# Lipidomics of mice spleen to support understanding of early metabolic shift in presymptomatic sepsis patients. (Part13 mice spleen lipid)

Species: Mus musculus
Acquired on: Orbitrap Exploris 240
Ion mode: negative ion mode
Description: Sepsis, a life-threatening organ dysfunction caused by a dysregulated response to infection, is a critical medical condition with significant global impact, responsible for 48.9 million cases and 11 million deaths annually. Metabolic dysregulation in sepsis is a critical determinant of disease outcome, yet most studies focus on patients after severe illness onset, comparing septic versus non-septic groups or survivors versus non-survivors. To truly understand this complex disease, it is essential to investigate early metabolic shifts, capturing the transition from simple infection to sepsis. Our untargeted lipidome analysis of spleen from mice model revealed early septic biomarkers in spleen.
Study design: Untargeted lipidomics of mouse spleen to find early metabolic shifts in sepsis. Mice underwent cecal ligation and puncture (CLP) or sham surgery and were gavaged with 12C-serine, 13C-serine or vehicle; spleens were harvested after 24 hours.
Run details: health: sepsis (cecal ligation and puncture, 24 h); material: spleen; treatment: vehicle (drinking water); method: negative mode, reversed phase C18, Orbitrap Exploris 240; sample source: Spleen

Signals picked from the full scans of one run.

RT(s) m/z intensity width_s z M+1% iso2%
801 1311.069 1.8e5 9 - - -
802 235.926 4.6e5 21 - - -
802 446.905 1.9e5 18 - - -
802 1218.133 1.7e5 5 - - -
802 1098.161 4.0e5 5 - - -
802 1250.104 3.7e5 10 1 118 -
802 817.157 2.6e5 6 - - -
802 491.359 2.5e5 19 - - -
802 1260.134 2.4e5 6 1 96 -
802 1313.071 2.4e5 5 - - -
802 1174.192 2.3e5 9 - - -
802 1219.133 2.2e5 12 - - -
802 1119.053 2.2e5 4 - - -
802 1303.041 1.8e5 4 - - -
803 1161.219 9.9e5 4 - - -
803 1155.185 8.5e5 16 1 57 -
803 1164.217 6.3e5 5 - - -
803 609.557 5.0e5 5 1 38 -
803 1242.075 4.4e5 6 1 58 60
803 1100.194 3.0e5 9 - - -
803 1263.135 2.3e5 4 - - -
803 1115.058 2.2e5 6 - - -
804 1180.202 9.1e5 10 1 57 -
804 792.612 8.7e5 5 1 58 -
804 1170.083 6.4e5 5 1 110 79
804 1253.103 3.1e5 12 1 108 -
804 1241.168 2.8e5 12 - - -
804 1131.136 2.3e5 12 1 84 95
804 1240.075 2.3e5 12 - - -
804 368.889 2.1e5 5 - - -
804 1162.052 1.3e6 5 1 77 63
804 846.562 1.2e6 3 1 48 -
804 1160.053 9.4e5 6 1 107 -
804 955.122 6.7e5 5 1 45 40
804 954.124 6.0e5 4 - - -
804 1150.024 5.6e5 5 1 72 92
804 953.124 5.4e5 5 - - -
804 914.548 4.1e5 4 1 49 -
804 1116.058 3.1e5 5 1 101 -
804 908.533 3.1e5 3 1 54 -
804 1183.201 2.7e5 12 - - -
804 1100.162 2.6e5 5 1 89 -
804 976.519 2.3e5 4 - - -
804 1163.134 2.0e5 9 - - -
804 830.596 1.7e5 3 - - -
805 802.575 1.2e6 4 1 59 -
805 843.658 3.7e5 4 - - -
805 828.590 3.2e5 3 - - -
805 860.599 2.0e5 4 - - -
805 1187.138 1.7e5 6 - - -
806 743.138 6.2e5 3 - - -
806 808.586 2.4e5 5 - - -
806 1019.221 8.4e5 3 1 103 94
806 242.943 5.2e5 155 - - -
806 985.229 1.6e5 3 - - -
807 995.260 1.1e6 3 1 95 76
807 910.654 3.7e5 4 - - -
808 1178.774 4.2e5 3 1 57 -
808 818.628 4.0e5 7 1 48 -
808 692.340 7.2e5 3 - - -
808 1127.175 2.8e5 9 - - -
809 1154.186 1.1e6 12 - - -
809 1024.178 8.0e5 7 - - -
810 1110.117 1.3e6 4 1 82 92
810 1151.188 1.1e6 6 1 105 -
810 1038.197 9.2e5 3 1 90 43
810 1206.098 8.4e5 3 1 64 42
810 1037.195 7.9e5 4 - - -
810 1214.136 5.3e5 3 1 98 103
810 1102.172 5.0e5 4 - - -
810 1204.098 4.9e5 4 1 114 -
810 1055.091 4.2e5 5 1 74 96
810 1103.159 2.3e5 5 1 91 -
810 1304.042 2.0e5 5 - - -
810 1245.076 2.0e5 10 - - -
810 881.141 9.0e5 3 - - -
810 702.544 3.8e5 5 - - -
810 973.189 3.5e5 3 - - -
810 1185.178 3.4e5 3 1 92 -
810 1125.173 3.3e5 5 1 62 -
810 898.151 3.2e5 5 - - -
810 297.153 2.0e5 6 - - -
810 514.893 1.8e5 4 - - -
810 232.915 1.7e5 5 - - -
812 1217.136 4.0e5 7 1 65 -
812 894.658 3.3e5 4 - - -
812 848.577 3.2e5 3 - - -
812 310.931 3.2e5 16 - - -
812 1045.118 3.0e5 3 - - -
812 1314.068 2.5e5 4 - - -
812 1040.122 1.4e6 3 1 94 82
812 833.189 1.1e6 3 1 67 81
812 1030.096 9.0e5 3 1 84 -
812 964.212 5.6e5 3 - - -
812 1265.229 5.1e5 6 1 94 -
812 747.135 4.2e5 3 - - -
812 868.644 3.9e5 5 1 57 -
812 1050.152 3.5e5 3 1 91 -
812 461.116 3.5e5 3 - - -
812 248.960 3.3e5 6 - - -
